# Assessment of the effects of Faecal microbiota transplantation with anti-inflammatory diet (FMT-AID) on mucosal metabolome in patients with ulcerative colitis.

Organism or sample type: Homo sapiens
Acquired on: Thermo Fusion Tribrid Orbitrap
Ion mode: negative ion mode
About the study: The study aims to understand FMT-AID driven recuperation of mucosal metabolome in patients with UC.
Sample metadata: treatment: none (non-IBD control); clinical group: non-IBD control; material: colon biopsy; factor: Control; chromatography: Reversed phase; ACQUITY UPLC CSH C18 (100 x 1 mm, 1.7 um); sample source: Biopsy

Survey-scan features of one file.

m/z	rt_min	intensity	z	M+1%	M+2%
198.9318	8.80	1.9e4	-	-	-
313.1201	8.83	1.5e5	1	18	-
136.8917	8.83	1.3e5	-	-	-
178.0510	8.83	9.6e4	-	-	-
169.0143	8.83	6.1e4	-	-	-
411.1208	8.83	4.3e4	-	-	-
232.9930	8.83	3.9e4	-	-	-
279.1243	8.83	3.3e4	-	-	-
343.2133	8.83	3.3e4	-	-	-
180.0304	8.83	3.3e4	-	-	-
101.9414	8.83	2.8e4	-	-	-
118.9327	8.83	2.0e4	-	-	-
93.0346	8.83	1.9e4	-	-	-
270.1352	8.83	1.7e4	-	-	-
497.2194	8.85	1.9e5	-	-	-
397.1612	8.85	1.6e5	-	-	-
146.9234	8.85	5.1e4	-	-	-
267.1245	8.85	1.7e4	-	-	-
132.9002	8.85	1.7e4	-	-	-
473.1805	8.88	1.4e5	-	-	-
115.9231	8.88	2.6e4	-	-	-
289.1565	8.88	2.6e4	-	-	-
223.0962	8.88	2.3e4	-	-	-
257.1399	8.88	2.0e4	-	-	-
101.9338	8.91	1.2e5	-	-	-
293.1612	8.91	6.8e4	-	-	-
257.1664	8.91	6.6e4	-	-	-
387.2398	8.91	5.5e4	-	-	-
213.1134	8.91	5.5e4	-	-	-
379.1885	8.91	4.2e4	-	-	-
265.1086	8.91	3.9e4	-	-	-
219.9472	8.91	2.9e4	-	-	-
102.9320	8.91	2.8e4	-	-	-
233.8614	8.91	2.2e4	-	-	-
259.1556	8.91	2.0e4	-	-	-
153.8686	8.94	1.4e5	-	-	-
163.8974	8.94	1.0e5	-	-	-
155.8656	8.94	9.2e4	-	-	-
98.9392	8.94	5.3e4	-	-	-
185.1184	8.94	4.2e4	-	-	-
510.2543	8.94	3.3e4	1	32	-
299.0269	8.94	2.1e4	-	-	-
117.9362	8.94	1.9e4	-	-	-
389.2553	8.94	1.9e4	-	-	-
222.0022	8.97	1.1e5	-	-	-
207.8369	8.97	4.2e4	-	-	-
205.0120	8.97	3.3e4	-	-	-
136.8631	8.97	3.1e4	-	-	-
551.2562	8.97	2.5e4	-	-	-
115.9232	8.97	2.4e4	-	-	-
121.9046	8.97	2.4e4	-	-	-
396.8919	8.97	2.0e4	-	-	-
298.1568	8.97	1.8e4	-	-	-
329.1911	9.00	3.0e5	1	16	-
228.1608	9.00	2.8e5	-	-	-
223.0978	9.00	2.1e5	-	-	-
257.8196	9.00	1.3e5	-	-	-
255.8226	9.00	1.3e5	-	-	-
221.9869	9.00	5.9e4	-	-	-
397.1793	9.00	4.4e4	-	-	-
205.8398	9.00	3.8e4	-	-	-
381.2042	9.00	3.6e4	-	-	-
291.1720	9.00	2.6e4	-	-	-
163.0401	9.00	2.2e4	-	-	-
142.9290	9.00	1.8e4	-	-	-
407.2085	9.03	1.7e5	-	-	-
187.8611	9.03	1.2e5	-	-	-
119.9075	9.03	8.8e4	-	-	-
259.1820	9.03	5.6e4	-	-	-
201.8022	9.03	4.7e4	-	-	-
259.8166	9.03	4.7e4	-	-	-
271.8353	9.03	3.6e4	-	-	-
178.0146	9.03	3.4e4	-	-	-
302.1979	9.03	3.3e4	-	-	-
197.1185	9.03	3.2e4	-	-	-
750.3527	9.03	3.2e4	-	-	-
157.8628	9.03	2.3e4	-	-	-
257.0591	9.03	2.2e4	-	-	-
193.8157	9.03	2.1e4	-	-	-
438.9799	9.03	2.1e4	-	-	-
731.3281	9.03	2.0e4	-	-	-
638.2772	9.03	1.7e4	-	-	-
471.2433	9.06	1.6e5	1	23	-
183.1027	9.06	9.4e4	-	-	-
663.3194	9.06	7.8e4	1	34	-
189.8582	9.06	7.7e4	-	-	-
394.8917	9.06	4.9e4	-	-	-
269.8383	9.06	3.9e4	-	-	-
328.9044	9.06	3.6e4	-	-	-
541.2670	9.06	3.3e4	1	24	-
165.8944	9.06	3.2e4	-	-	-
287.1506	9.06	2.8e4	-	-	-
193.8576	9.06	1.8e4	-	-	-
240.0516	9.09	2.2e5	1	9	-
253.1085	9.09	2.0e5	-	-	-
159.1027	9.09	1.9e5	-	-	-
154.9905	9.09	1.3e5	-	-	-
316.9485	9.09	6.7e4	-	-	-
227.0902	9.09	5.6e4	-	-	-
299.0138	9.09	5.5e4	1	15	-
209.0821	9.09	5.0e4	-	-	-
222.9781	9.09	4.8e4	-	-	-
145.9236	9.09	4.2e4	-	-	-
156.9876	9.09	3.8e4	-	-	-
197.9633	9.09	3.6e4	-	-	-
225.1134	9.09	3.5e4	-	-	-
287.0698	9.09	3.1e4	-	-	-
640.2922	9.09	2.1e4	-	-	-
129.9758	9.12	2.1e5	-	-	-
248.9609	9.12	2.1e5	-	-	-
272.1872	9.12	1.9e5	1	13	-
174.0020	9.12	6.5e4	-	-	-
413.2552	9.12	3.7e4	1	26	-
283.1556	9.12	3.3e4	-	-	-
381.2290	9.12	2.9e4	-	-	-
166.0509	9.12	2.6e4	-	-	-
365.1976	9.12	1.9e4	-	-	-
432.2433	9.12	1.9e4	-	-	-
152.0115	9.12	1.7e4	-	-	-
126.8810	9.14	3.1e5	-	-	-
172.8679	9.14	2.6e5	-	-	-
179.0714	9.14	2.0e5	-	-	-
128.8780	9.14	2.0e5	-	-	-
173.8943	9.14	1.0e5	-	-	-
158.8468	9.14	1.0e5	-	-	-
385.2240	9.14	9.8e4	-	-	-
243.0625	9.14	9.1e4	-	-	-
223.1341	9.14	8.3e4	-	-	-
152.0023	9.14	8.1e4	-	-	-
179.0562	9.14	6.4e4	-	-	-
141.8681	9.14	5.7e4	-	-	-
294.9538	9.14	5.5e4	-	-	-
166.8332	9.14	4.8e4	-	-	-
215.0515	9.14	4.1e4	-	-	-
161.8425	9.14	3.5e4	-	-	-
163.8395	9.14	3.3e4	-	-	-
183.0300	9.14	2.7e4	-	-	-
362.9416	9.14	2.4e4	-	-	-
168.8755	9.14	2.3e4	-	-	-
166.0145	9.14	1.7e4	-	-	-
136.9097	9.17	1.6e5	-	-	-
175.8914	9.17	7.1e4	-	-	-
235.0978	9.17	5.9e4	-	-	-
539.2508	9.17	4.8e4	1	29	-
122.8941	9.17	4.8e4	-	-	-
92.9199	9.17	3.0e4	-	-	-
272.1507	9.17	2.6e4	-	-	-
304.9092	9.17	2.3e4	-	-	-
124.8857	9.17	2.1e4	-	-	-
161.8757	9.17	2.0e4	-	-	-
257.9193	9.17	1.9e4	-	-	-
124.8911	9.17	1.8e4	-	-	-
423.2970	9.17	1.7e4	-	-	-
215.1289	9.20	2.3e5	-	-	-
192.9289	9.20	1.8e5	-	-	-
242.9437	9.20	1.8e5	-	-	-
146.9233	9.20	1.2e5	-	-	-
316.2132	9.20	1.2e5	-	-	-
181.0718	9.20	9.2e4	-	-	-
197.0204	9.20	9.2e4	-	-	-
241.1059	9.20	8.8e4	-	-	-
173.1182	9.20	7.3e4	-	-	-
194.9243	9.20	6.7e4	-	-	-
325.1662	9.20	5.7e4	-	-	-
112.9870	9.20	4.6e4	-	-	-
102.9334	9.20	4.3e4	-	-	-
371.2443	9.20	4.0e4	-	-	-
415.2324	9.20	3.5e4	-	-	-
146.9611	9.20	3.5e4	-	-	-
267.0879	9.20	3.1e4	-	-	-
285.0538	9.20	2.5e4	-	-	-
182.0221	9.20	2.4e4	-	-	-
142.9961	9.20	1.8e4	-	-	-
387.1153	9.20	1.7e4	-	-	-
221.0820	9.23	2.4e5	1	13	-
289.0694	9.23	1.6e5	1	15	-
225.1497	9.23	9.7e4	-	-	-
199.1339	9.23	8.4e4	-	-	-
159.9793	9.23	7.3e4	-	-	-
130.9835	9.23	6.8e4	-	-	-
415.2706	9.23	5.5e4	-	-	-
148.9187	9.23	4.6e4	-	-	-
148.9389	9.23	4.2e4	-	-	-
145.9416	9.23	3.9e4	-	-	-
237.1135	9.23	3.8e4	-	-	-
175.9594	9.23	2.7e4	-	-	-
327.1355	9.23	2.7e4	-	-	-
288.9369	9.23	2.2e4	-	-	-
309.1321	9.23	2.0e4	-	-	-
180.8996	9.26	3.0e5	-	-	-
102.9487	9.26	1.1e5	-	-	-
189.9315	9.26	8.3e4	-	-	-
241.1447	9.26	7.6e4	1	14	-
294.1714	9.26	5.9e4	-	-	-
201.8892	9.26	3.1e4	-	-	-
272.9592	9.26	2.2e4	-	-	-
191.9318	9.26	2.2e4	-	-	-
367.2131	9.29	1.8e5	1	18	-
249.1134	9.29	1.3e5	1	14	-
345.2287	9.29	1.1e5	-	-	-
